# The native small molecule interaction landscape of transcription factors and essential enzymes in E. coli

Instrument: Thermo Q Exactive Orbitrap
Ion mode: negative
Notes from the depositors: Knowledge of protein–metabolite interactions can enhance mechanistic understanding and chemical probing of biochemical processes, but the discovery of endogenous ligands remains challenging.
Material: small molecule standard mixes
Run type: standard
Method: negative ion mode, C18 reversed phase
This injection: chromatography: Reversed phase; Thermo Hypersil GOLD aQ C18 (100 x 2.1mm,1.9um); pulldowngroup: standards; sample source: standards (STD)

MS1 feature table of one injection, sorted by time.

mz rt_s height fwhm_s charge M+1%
293.928 377 4.7e4 8 - -
290.940 378 1.1e5 26 - -
397.368 378 1.1e5 12 - -
978.701 378 7.3e4 28 - -
505.812 378 6.8e4 12 - -
932.709 378 6.0e4 16 - -
484.835 378 5.6e4 6 - -
584.799 378 5.0e4 8 - -
745.763 378 4.9e4 7 - -
243.946 378 4.5e4 12 - -
452.845 379 1.1e5 76 - -
313.856 379 1.0e5 81 - -
766.770 379 9.1e4 87 - -
433.331 379 7.6e4 6 - -
409.190 379 7.4e4 6 - -
980.705 379 5.2e4 19 - -
955.706 379 5.2e4 11 - -
395.316 379 4.8e4 10 - -
283.191 379 4.8e4 10 - -
346.902 379 4.4e4 10 - -
471.835 379 4.3e4 12 - -
322.886 380 1.0e5 86 - -
543.179 380 8.2e4 37 - -
450.902 380 6.4e4 28 - -
602.859 380 6.3e4 91 - -
469.389 380 5.8e4 15 - -
844.734 380 4.2e4 6 - -
636.812 381 8.2e4 87 - -
667.774 381 6.9e4 67 - -
698.745 381 5.3e4 20 - -
355.321 382 8.5e4 29 - -
619.785 382 6.5e4 13 - -
568.842 382 5.3e4 9 - -
738.775 382 5.0e4 10 - -
544.858 383 1.1e5 88 - -
574.824 383 5.9e4 7 - -
454.840 383 4.9e4 11 - -
465.394 384 7.8e4 14 - -
387.202 384 7.4e4 63 - -
747.799 384 4.9e4 15 - -
463.254 384 4.7e4 9 - -
910.714 384 1.2e5 101 - -
876.756 384 8.2e4 76 - -
174.895 384 8.1e4 55 - -
896.730 384 7.6e4 49 - -
470.837 384 5.9e4 15 - -
453.358 384 5.7e4 11 - -
525.415 384 5.6e4 16 - -
440.844 384 4.7e4 4 - -
325.238 384 4.3e4 14 - -
479.249 384 4.3e4 13 - -
802.752 386 7.8e4 58 - -
295.888 386 5.5e4 16 - -
652.791 386 4.8e4 10 - -
994.678 386 7.8e4 103 - -
782.755 386 7.2e4 53 - -
485.348 386 5.8e4 10 - -
227.165 386 5.2e4 35 - -
736.775 387 8.7e4 69 - -
305.055 387 8.7e4 20 - -
175.017 387 7.8e4 63 - -
163.839 387 5.6e4 46 - -
533.875 387 5.0e4 13 - -
754.751 387 4.4e4 8 - -
409.368 388 9.6e4 14 - -
285.896 388 7.8e4 63 - -
571.850 388 6.9e4 14 - -
960.719 388 6.7e4 58 - -
426.909 388 6.5e4 16 - -
495.405 388 6.0e4 23 - -
388.971 388 5.9e4 15 - -
504.858 388 5.0e4 14 - -
499.871 388 4.6e4 9 - -
214.948 388 4.2e4 10 - -
444.866 389 5.2e4 8 - -
185.081 389 5.0e4 16 - -
283.155 390 6.1e4 14 - -
259.118 390 5.1e4 24 - -
661.526 391 1.1e5 10 - -
619.105 391 1.1e5 6 - -
565.130 391 9.3e4 6 - -
697.116 392 1.1e5 10 - -
425.401 392 1.1e5 14 - -
649.099 392 1.0e5 8 - -
695.088 392 1.0e5 9 - -
567.157 392 1.0e5 11 - -
594.944 392 1.0e5 6 - -
485.191 392 9.6e4 9 - -
633.118 392 9.1e4 6 - -
425.182 392 8.8e4 6 - -
365.236 392 7.9e4 9 - -
483.194 392 7.8e4 7 - -
973.008 392 6.9e4 9 - -
749.063 392 6.8e4 6 - -
429.213 392 6.1e4 17 - -
266.873 392 6.0e4 4 - -
257.102 392 5.6e4 5 - -
563.168 393 1.0e5 10 - -
585.527 393 1.0e5 10 - -
663.099 393 9.3e4 12 - -
